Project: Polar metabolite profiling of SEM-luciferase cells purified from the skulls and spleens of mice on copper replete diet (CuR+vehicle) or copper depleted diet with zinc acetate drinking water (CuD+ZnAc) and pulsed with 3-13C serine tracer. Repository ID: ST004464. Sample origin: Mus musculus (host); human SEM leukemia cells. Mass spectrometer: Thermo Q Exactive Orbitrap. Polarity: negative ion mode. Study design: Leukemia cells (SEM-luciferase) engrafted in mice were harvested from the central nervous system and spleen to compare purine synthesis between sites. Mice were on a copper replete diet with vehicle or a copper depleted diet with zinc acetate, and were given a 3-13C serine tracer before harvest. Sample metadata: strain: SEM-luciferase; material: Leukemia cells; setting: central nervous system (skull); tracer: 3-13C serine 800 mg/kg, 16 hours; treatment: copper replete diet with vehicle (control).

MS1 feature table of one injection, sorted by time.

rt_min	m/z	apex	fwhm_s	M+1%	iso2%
7.20	135.025	1.1e6	26	-	-
7.20	114.031	6.3e5	17	-	-
7.20	247.995	5.8e5	16	-	-
7.20	257.031	3.4e5	13	-	-
7.20	239.004	2.7e5	24	-	-
7.20	135.971	2.5e5	6	-	-
7.21	154.015	3.9e6	36	9	-
7.21	294.992	3.8e6	11	9	56
7.21	88.004	1.6e6	104	-	-
7.21	330.062	1.0e6	9	-	-
7.21	192.989	9.2e5	14	-	-
7.21	185.010	8.7e5	26	-	-
7.21	226.040	7.7e5	41	-	-
7.21	136.004	7.2e5	13	-	-
7.21	220.984	6.1e5	10	-	-
7.21	334.059	6.0e5	31	-	-
7.21	350.055	4.6e5	15	-	-
7.21	352.070	3.7e5	9	-	-
7.21	233.048	2.3e5	14	-	-
7.23	195.811	1.4e6	20	-	-
7.23	323.044	1.3e6	24	-	-
7.23	193.014	5.4e5	13	-	-
7.23	189.022	5.1e5	7	-	-
7.23	232.984	4.6e5	10	-	-
7.23	126.986	2.9e5	23	-	-
7.25	217.049	1.9e6	17	-	-
7.25	305.016	7.0e5	26	-	-
7.25	202.973	3.9e5	7	-	-
7.25	351.022	3.5e5	17	-	-
7.27	303.003	7.5e5	21	-	-
7.27	664.121	3.9e5	11	-	-
7.27	347.956	3.4e5	12	-	-
7.27	467.087	3.0e5	21	-	-
7.27	321.064	2.7e5	8	-	-
7.29	213.982	2.4e6	82	-	-
7.29	134.866	1.9e6	31	-	-
7.29	116.983	1.3e6	68	-	-
7.29	421.077	1.2e6	15	-	-
7.29	149.046	4.2e5	7	-	-
7.29	366.972	3.8e5	30	-	-
7.29	416.948	3.3e5	18	-	-
7.29	222.982	3.1e5	9	-	-
7.29	292.991	3.0e5	17	-	-
7.31	145.006	3.9e6	25	-	-
7.31	132.868	3.4e6	40	-	-
7.31	145.006	1.2e6	10	-	-
7.31	343.053	9.3e5	14	-	-
7.31	168.837	7.4e5	7	-	-
7.31	347.027	4.5e5	10	-	-
7.31	363.076	4.5e5	22	-	-
7.31	316.037	4.0e5	13	-	-
7.33	311.063	1.7e6	16	-	-
7.33	317.016	5.8e5	13	-	-
7.33	340.062	5.6e5	16	-	-
7.33	145.051	4.8e5	15	-	-
7.33	108.902	3.7e5	13	-	-
7.35	288.042	9.7e5	11	-	-
7.37	289.038	3.6e6	16	-	-
7.37	71.014	3.5e6	9	-	-
7.37	317.033	1.7e6	16	-	-
7.37	318.053	1.5e6	14	-	-
7.37	319.032	1.4e6	34	-	-
7.37	246.058	1.4e6	20	-	-
7.37	305.033	8.0e5	26	-	-
7.37	134.895	6.9e5	18	-	-
7.37	219.046	5.2e5	18	-	-
7.37	794.553	3.8e5	11	-	-
7.39	118.051	4.7e6	6	-	-
7.39	339.058	4.2e6	23	-	-
7.39	170.834	1.1e6	17	-	-
7.39	174.041	9.0e5	17	-	-
7.39	206.031	8.5e5	63	-	-
7.39	341.074	7.4e5	18	-	-
7.39	187.026	6.5e5	13	-	-
7.39	393.050	6.3e5	18	-	-
7.39	156.002	5.9e5	22	-	-
7.39	333.029	4.9e5	25	-	-
7.39	200.021	4.7e5	11	-	-
7.39	344.112	3.4e5	16	-	-
7.41	112.988	3.9e6	11	-	-
7.41	92.928	2.7e6	24	-	-
7.41	197.809	2.4e6	28	-	-
7.41	351.039	1.5e6	23	-	-
7.41	385.064	6.6e5	17	-	-
7.41	379.034	6.5e5	22	-	-
7.41	233.079	5.6e5	14	-	-
7.41	365.037	4.0e5	30	-	-
7.41	382.967	3.7e5	7	-	-
7.42	160.992	1.8e6	17	-	-
7.42	94.925	1.8e6	30	-	-
7.42	158.994	1.3e6	30	-	-
7.42	230.998	8.4e5	13	-	-
7.42	175.011	7.3e5	6	-	-
7.42	320.052	6.3e5	11	-	-
7.42	210.990	4.3e5	9	-	-
7.42	513.078	4.2e5	11	-	-
7.44	145.004	2.5e6	16	-	-
7.44	136.863	9.0e5	25	-	-
7.44	346.047	6.3e5	16	-	-
7.44	188.021	3.6e5	21	-	-
